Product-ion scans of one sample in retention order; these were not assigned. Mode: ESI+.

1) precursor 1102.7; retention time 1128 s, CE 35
665.3:100 666.3:55 1084.7:33 647.4:23 485.3:21 648.5:20 486.3:17 1044.5:14 1083.6:12 607.4:12

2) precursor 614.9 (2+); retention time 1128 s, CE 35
765.5:100 822.4:67 407.3:61 310.3:58 666.4:51 919.5:48 464.3:43 563.2:35 557.4:35 872.4:29

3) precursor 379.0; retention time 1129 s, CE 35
311.0:100 310.0:31

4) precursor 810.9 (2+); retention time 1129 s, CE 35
736.6:100 680.1:52 1164.6:16 787.9:13 788.7:11 737.4:10 1165.6:9 722.4:8 1221.6:8 793.1:7

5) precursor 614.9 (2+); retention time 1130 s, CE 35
765.4:100 310.2:58 822.5:58 464.2:51 666.4:49 919.5:49 407.3:48 557.3:37 563.3:36 872.4:34

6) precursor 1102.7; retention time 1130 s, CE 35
666.3:100 665.3:78 1084.7:45 1044.2:34 647.4:28 648.3:24 485.2:19 486.3:18 1084.1:10 893.5:9

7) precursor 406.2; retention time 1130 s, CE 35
259.2:100 388.3:12 277.1:8

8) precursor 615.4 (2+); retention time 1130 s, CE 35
765.5:100 310.2:70 822.5:60 666.3:57 407.2:57 557.5:57 919.5:56 464.2:47 563.3:47 766.5:34

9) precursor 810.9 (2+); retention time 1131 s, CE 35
736.4:100 680.1:80 737.0:71 788.1:26 1164.5:25 722.6:24 666.2:18 1065.5:15 793.3:14 1165.5:13

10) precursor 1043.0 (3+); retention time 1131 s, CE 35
1028.2:100 989.1:97 1018.5:88 1009.1:83 1013.0:52 1482.9:44 1012.2:43 964.1:38 1014.2:36 1428.6:34

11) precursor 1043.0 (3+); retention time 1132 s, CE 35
1018.3:100 988.9:74 1008.9:39 1012.6:38 1370.1:33 1028.4:31 1482.8:31 986.3:28 1027.8:28 1427.6:27

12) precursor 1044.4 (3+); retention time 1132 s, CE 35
1018.8:100 1028.7:87 989.6:61 1012.8:59 1009.6:58 1428.6:49 1007.0:41 1019.6:40 1013.7:32 1483.2:31

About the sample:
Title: Comparison of leaf metabolites among spinach varieties 2
